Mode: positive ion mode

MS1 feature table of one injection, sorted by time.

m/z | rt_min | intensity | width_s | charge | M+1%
559.464 | 17.28 | 3.2e1 | 9 | - | -
401.914 | 17.28 | 3.0e1 | 4 | - | -
634.817 | 17.28 | 1.8e1 | 4 | - | -
658.569 | 17.28 | 6.4e1 | 21 | - | -
617.536 | 17.28 | 5.2e1 | 3 | - | -
603.516 | 17.28 | 4.8e1 | 7 | - | -
598.568 | 17.28 | 3.5e1 | 3 | - | -
664.618 | 17.29 | 7.9e1 | 3 | - | -
609.562 | 17.29 | 6.4e1 | 22 | - | -
775.476 | 17.29 | 4.9e1 | 4 | - | -
496.446 | 17.29 | 4.3e1 | 7 | - | -
551.490 | 17.29 | 3.9e1 | 4 | - | -
215.121 | 17.29 | 3.5e1 | 11 | - | -
535.453 | 17.29 | 3.5e1 | 4 | - | -
537.476 | 17.29 | 3.2e1 | 8 | - | -
627.506 | 17.29 | 3.2e1 | 4 | - | -
558.466 | 17.29 | 2.8e1 | 4 | - | -
833.561 | 17.29 | 1.6e1 | 3 | - | -
647.562 | 17.30 | 5.5e1 | 10 | - | -
822.484 | 17.30 | 5.1e1 | 5 | - | -
574.483 | 17.30 | 4.6e1 | 6 | - | -
615.505 | 17.30 | 4.3e1 | 4 | - | -
700.624 | 17.30 | 4.2e1 | 4 | - | -
641.523 | 17.30 | 3.7e1 | 4 | - | -
399.301 | 17.30 | 3.6e1 | 7 | - | -
469.901 | 17.30 | 3.4e1 | 5 | - | -
853.388 | 17.30 | 1.9e1 | 3 | - | -
602.522 | 17.31 | 7.2e1 | 4 | - | -
656.553 | 17.31 | 5.7e1 | 11 | - | -
443.305 | 17.31 | 4.9e1 | 4 | - | -
601.503 | 17.31 | 4.6e1 | 8 | - | -
523.463 | 17.31 | 3.5e1 | 6 | - | -
625.473 | 17.31 | 3.1e1 | 7 | - | -
639.495 | 17.31 | 2.8e1 | 7 | - | -
607.541 | 17.32 | 7.7e1 | 7 | - | -
674.599 | 17.32 | 6.7e1 | 26 | 1 | 60
593.530 | 17.32 | 6.6e1 | 6 | - | -
579.520 | 17.32 | 6.1e1 | 12 | - | -
565.507 | 17.32 | 5.7e1 | 17 | - | -
273.156 | 17.32 | 5.3e1 | 20 | - | -
666.630 | 17.32 | 4.7e1 | 4 | - | -
698.604 | 17.32 | 4.0e1 | 7 | - | -
508.459 | 17.32 | 3.7e1 | 3 | - | -
493.414 | 17.32 | 1.6e1 | 6 | - | -
635.585 | 17.33 | 6.2e1 | 5 | - | -
672.591 | 17.33 | 5.7e1 | 3 | - | -
718.653 | 17.33 | 5.1e1 | 3 | - | -
730.655 | 17.33 | 3.5e1 | 4 | - | -
561.469 | 17.33 | 3.2e1 | 2 | - | -
758.663 | 17.33 | 2.9e1 | 5 | - | -
748.690 | 17.33 | 2.7e1 | 6 | - | -
355.260 | 17.33 | 1.9e1 | 8 | - | -
574.492 | 17.34 | 4.7e1 | 7 | - | -
217.097 | 17.34 | 1.5e1 | 4 | - | -
524.482 | 17.34 | 5.4e1 | 14 | - | -
577.500 | 17.34 | 5.4e1 | 9 | - | -
548.467 | 17.34 | 4.9e1 | 3 | - | -
498.471 | 17.34 | 3.4e1 | 9 | - | -
572.483 | 17.34 | 3.2e1 | 5 | - | -
506.425 | 17.34 | 3.1e1 | 5 | - | -
630.539 | 17.35 | 6.7e1 | 3 | - | -
628.533 | 17.35 | 5.7e1 | 18 | - | -
670.567 | 17.35 | 4.5e1 | 8 | - | -
560.479 | 17.35 | 4.3e1 | 10 | - | -
695.622 | 17.35 | 4.2e1 | 6 | - | -
129.990 | 17.35 | 4.2e1 | 13 | - | -
532.454 | 17.35 | 3.0e1 | 7 | - | -
740.621 | 17.35 | 2.5e1 | 4 | - | -
933.433 | 17.35 | 2.4e1 | 4 | - | -
766.655 | 17.35 | 2.2e1 | 4 | - | -
530.801 | 17.35 | 1.7e1 | 5 | - | -
590.512 | 17.36 | 7.6e1 | 4 | - | -
637.596 | 17.36 | 5.6e1 | 3 | - | -
649.582 | 17.36 | 5.6e1 | 7 | - | -
686.589 | 17.36 | 5.5e1 | 5 | - | -
861.605 | 17.36 | 1.7e1 | 3 | - | -
702.638 | 17.37 | 6.4e1 | 5 | - | -
686.606 | 17.37 | 4.5e1 | 8 | - | -
708.646 | 17.37 | 4.2e1 | 7 | - | -
629.525 | 17.37 | 4.1e1 | 3 | - | -
686.469 | 17.37 | 3.6e1 | 4 | - | -
539.498 | 17.37 | 3.1e1 | 3 | - | -
498.867 | 17.37 | 2.5e1 | 8 | - | -
960.512 | 17.37 | 2.4e1 | 3 | - | -
687.452 | 17.37 | 1.9e1 | 3 | - | -
540.509 | 17.38 | 7.3e1 | 9 | 1 | 39
597.556 | 17.38 | 4.2e1 | 8 | - | -
469.895 | 17.38 | 3.1e1 | 5 | - | -
326.857 | 17.38 | 2.0e1 | 4 | - | -
124.086 | 17.38 | 1.5e1 | 6 | - | -
546.462 | 17.39 | 4.5e1 | 7 | - | -
587.479 | 17.39 | 4.2e1 | 8 | - | -
362.911 | 17.39 | 3.8e1 | 6 | - | -
494.440 | 17.39 | 2.6e1 | 6 | - | -
697.596 | 17.39 | 2.5e1 | 5 | - | -
480.409 | 17.39 | 2.3e1 | 5 | - | -
727.598 | 17.39 | 2.2e1 | 5 | - | -
630.533 | 17.39 | 7.6e1 | 9 | - | -
678.633 | 17.39 | 7.1e1 | 8 | 1 | 56
352.340 | 17.39 | 7.0e1 | 2 | - | -
